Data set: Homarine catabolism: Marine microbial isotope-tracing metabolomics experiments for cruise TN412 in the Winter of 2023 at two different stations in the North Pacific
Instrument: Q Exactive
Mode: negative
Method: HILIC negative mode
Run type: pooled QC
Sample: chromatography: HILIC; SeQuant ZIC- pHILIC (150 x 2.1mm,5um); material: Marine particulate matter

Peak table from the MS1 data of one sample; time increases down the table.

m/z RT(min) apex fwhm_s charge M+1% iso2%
237.089 2.22 7.5e4 13 - - -
215.009 2.22 6.3e4 78 - - -
96.044 2.22 4.5e4 15 - - -
241.121 2.22 4.4e4 8 - - -
139.062 2.22 4.3e4 10 - - -
73.016 2.22 4.2e4 16 - - -
92.021 2.23 2.7e5 5 - - -
93.000 2.23 1.6e5 5 - - -
93.018 2.23 1.5e5 5 - - -
283.119 2.23 1.2e5 9 - - -
123.067 2.23 1.2e5 10 - - -
127.050 2.23 8.6e4 24 - - -
147.056 2.23 6.3e4 21 - - -
131.043 2.23 6.1e4 18 - - -
112.051 2.23 5.9e4 8 - - -
215.093 2.23 5.5e4 10 - - -
176.057 2.23 5.0e4 22 - - -
119.060 2.25 1.6e5 10 - - -
367.213 2.25 6.8e4 20 - - -
305.124 2.25 6.2e4 7 - - -
108.044 2.25 5.2e4 5 - - -
107.060 2.25 5.1e4 10 - - -
137.071 2.25 4.9e4 36 - - -
224.094 2.25 4.4e4 19 - - -
98.955 2.26 1.7e5 8 - - -
213.043 2.26 1.3e5 5 - - -
159.030 2.26 5.5e4 26 - - -
225.161 2.26 4.7e4 7 - - -
99.055 2.26 4.3e4 11 - - -
183.102 2.28 2.3e5 4 - - -
157.086 2.28 2.0e5 5 - - -
61.036 2.28 7.5e4 40 - - -
230.105 2.28 6.8e4 10 - - -
212.236 2.28 4.8e4 11 - - -
237.124 2.29 4.4e5 5 - - -
155.070 2.29 1.8e5 5 - - -
173.118 2.29 1.5e5 4 - - -
245.103 2.29 1.4e5 4 - - -
431.244 2.29 1.3e5 5 - - -
143.070 2.29 1.2e5 3 - - -
208.110 2.29 8.1e4 7 - - -
169.086 2.29 6.1e4 5 - - -
115.039 2.29 6.0e4 20 - - -
151.039 2.29 5.4e4 18 - - -
229.084 2.29 5.1e4 12 - - -
215.118 2.31 1.1e5 5 - - -
199.061 2.31 1.1e5 5 - - -
199.105 2.31 7.7e4 5 - - -
201.124 2.31 6.9e4 11 - - -
184.007 2.31 5.9e4 8 - - -
148.112 2.31 5.2e4 10 - - -
124.971 2.31 4.3e4 21 - - -
233.103 2.32 1.2e5 4 - - -
185.976 2.32 4.2e4 10 - - -
134.046 2.32 4.1e4 5 - - -
93.045 2.34 6.9e4 19 - - -
159.102 2.34 5.0e4 10 - - -
149.071 2.34 4.3e4 17 - - -
107.024 2.35 3.4e5 50 - - -
156.056 2.35 1.1e5 10 - - -
272.019 2.35 7.8e4 56 - - -
140.046 2.35 7.8e4 9 - - -
187.073 2.35 5.8e4 19 - - -
115.050 2.35 4.8e4 44 - - -
180.958 2.37 7.8e4 15 - - -
116.927 2.38 2.2e5 143 - - -
85.028 2.38 1.8e5 75 - - -
139.050 2.38 7.1e4 24 - - -
193.073 2.38 4.5e4 21 - - -
209.045 2.40 1.2e5 9 - - -
265.130 2.40 1.1e5 9 - - -
151.062 2.40 9.7e4 13 - - -
74.992 2.40 7.5e4 25 - - -
149.082 2.40 7.1e4 38 - - -
151.051 2.40 5.4e4 14 - - -
255.100 2.40 5.3e4 15 - - -
205.073 2.40 5.2e4 14 - - -
158.054 2.40 4.8e4 12 - - -
146.046 2.40 4.6e4 7 - - -
182.047 2.40 4.6e4 8 - - -
114.019 2.41 1.4e5 53 - - -
213.089 2.41 1.0e5 7 - - -
246.930 2.41 5.8e4 26 - - -
179.057 2.41 4.3e4 17 - - -
61.998 2.43 1.2e5 22 - - -
140.965 2.46 6.5e4 15 - - -
71.013 2.46 5.1e4 29 - - -
199.170 2.46 4.9e4 26 - - -
212.132 2.46 4.6e4 26 - - -
73.016 2.47 5.6e4 16 - - -
129.091 2.47 4.6e4 22 - - -
80.916 2.47 4.1e4 13 - - -
94.029 2.50 1.4e5 26 - - -
90.970 2.50 5.6e4 16 - - -
109.941 2.53 4.9e4 13 - - -
162.902 2.55 5.6e4 8 - - -
122.054 2.56 5.3e4 5 - - -
212.017 2.56 5.0e4 124 - - -
122.035 2.58 3.1e5 4 - - -
116.024 2.58 2.3e5 6 - - -
184.062 2.58 1.2e5 16 - - -
61.004 2.58 6.9e4 37 - - -
108.044 2.58 5.2e4 12 - - -
526.829 2.58 4.8e4 8 - - -
94.004 2.61 6.8e4 48 - - -
187.073 2.61 6.1e4 29 - - -
771.743 2.63 6.3e4 14 - - -
113.023 2.63 5.7e4 19 - - -
212.236 2.63 5.2e4 17 - - -
101.988 2.63 4.6e4 8 - - -
283.630 2.63 4.2e4 20 - - -
184.007 2.63 4.2e4 5 - - -
100.001 2.64 4.6e4 9 - - -
61.027 2.66 8.1e4 30 - - -
683.440 2.67 5.4e4 5 - - -
72.992 2.67 5.2e4 27 - - -
159.030 2.67 4.4e4 23 - - -
99.044 2.67 4.1e4 5 - - -
171.138 2.67 4.1e4 8 - - -
196.062 2.69 7.7e4 14 - - -
255.100 2.69 6.5e4 7 - - -
109.010 2.69 5.7e4 28 - - -
227.105 2.69 5.2e4 23 - - -
71.013 2.69 5.2e4 22 - - -
175.062 2.70 2.5e5 38 - - -
149.046 2.70 2.1e5 8 - - -
89.013 2.70 1.9e5 20 - - -
76.987 2.70 1.9e5 5 - - -
111.019 2.70 1.6e5 19 - - -
190.073 2.70 1.3e5 17 - - -
156.056 2.70 1.2e5 8 - - -
100.039 2.70 1.2e5 15 - - -
239.105 2.70 8.8e4 5 - - -
84.027 2.70 8.6e4 7 - - -
138.030 2.70 8.4e4 5 - - -
164.046 2.70 8.0e4 16 - - -
176.082 2.70 7.9e4 7 - - -
76.003 2.70 6.3e4 4 - - -
64.018 2.70 4.6e4 7 - - -
229.084 2.70 4.5e4 12 - - -
112.051 2.70 4.5e4 35 - - -
193.073 2.70 4.2e4 5 - - -
111.055 2.72 4.7e5 6 - - -
122.035 2.72 4.4e5 7 - - -
157.051 2.72 4.4e5 9 - - -
124.051 2.72 4.2e5 6 - - -
147.067 2.72 4.1e5 8 - - -
186.078 2.72 3.6e5 7 - - -
90.009 2.72 3.1e5 7 - - -
177.078 2.72 2.8e5 5 - - -
144.056 2.72 2.7e5 27 - - -
108.056 2.72 2.4e5 6 - - -
67.029 2.72 2.2e5 7 - - -
121.040 2.72 2.2e5 23 - - -
108.019 2.72 2.2e5 6 - - -
172.062 2.72 2.1e5 6 - - -
198.078 2.72 1.9e5 21 - - -
69.008 2.72 1.8e5 6 - - -
162.078 2.72 1.7e5 12 - - -
187.062 2.72 1.6e5 7 - - -
135.055 2.72 1.5e5 14 - - -
160.051 2.72 1.4e5 27 - - -
161.046 2.72 1.4e5 7 - - -
84.019 2.72 1.4e5 12 - - -
160.062 2.72 1.3e5 5 - - -
146.035 2.72 1.2e5 6 - - -
165.077 2.72 1.2e5 15 - - -
148.062 2.72 1.2e5 8 - - -
158.046 2.72 1.2e5 5 - - -
213.089 2.72 1.1e5 11 - - -
137.035 2.72 1.1e5 14 - - -
201.078 2.72 1.0e5 8 - - -
173.046 2.72 1.0e5 17 - - -
188.057 2.72 1.0e5 5 - - -
174.067 2.72 1.0e5 6 - - -
135.030 2.72 9.5e4 5 - - -
117.045 2.72 9.4e4 6 - - -
98.035 2.72 9.1e4 19 - - -
166.062 2.72 9.1e4 7 - - -
84.008 2.72 9.0e4 38 - - -
96.008 2.72 8.1e4 14 - - -
137.046 2.72 8.0e4 6 - - -
85.040 2.72 7.5e4 25 - - -
151.062 2.72 7.3e4 35 - - -
73.016 2.72 7.2e4 9 - - -
243.100 2.72 6.8e4 7 - - -
187.098 2.72 6.5e4 9 - - -
230.105 2.72 6.5e4 51 - - -
237.089 2.72 6.4e4 27 - - -
189.089 2.72 6.4e4 6 - - -
87.008 2.72 5.8e4 14 - - -
218.105 2.72 5.4e4 22 - - -
110.024 2.72 4.9e4 24 - - -
84.950 2.72 4.2e4 9 - - -
202.073 2.73 1.2e5 19 - - -
203.093 2.73 1.1e5 15 - - -
117.020 2.73 9.0e4 13 - - -
178.062 2.73 7.2e4 16 - - -
147.030 2.73 6.7e4 13 - - -
151.051 2.73 6.2e4 11 - - -
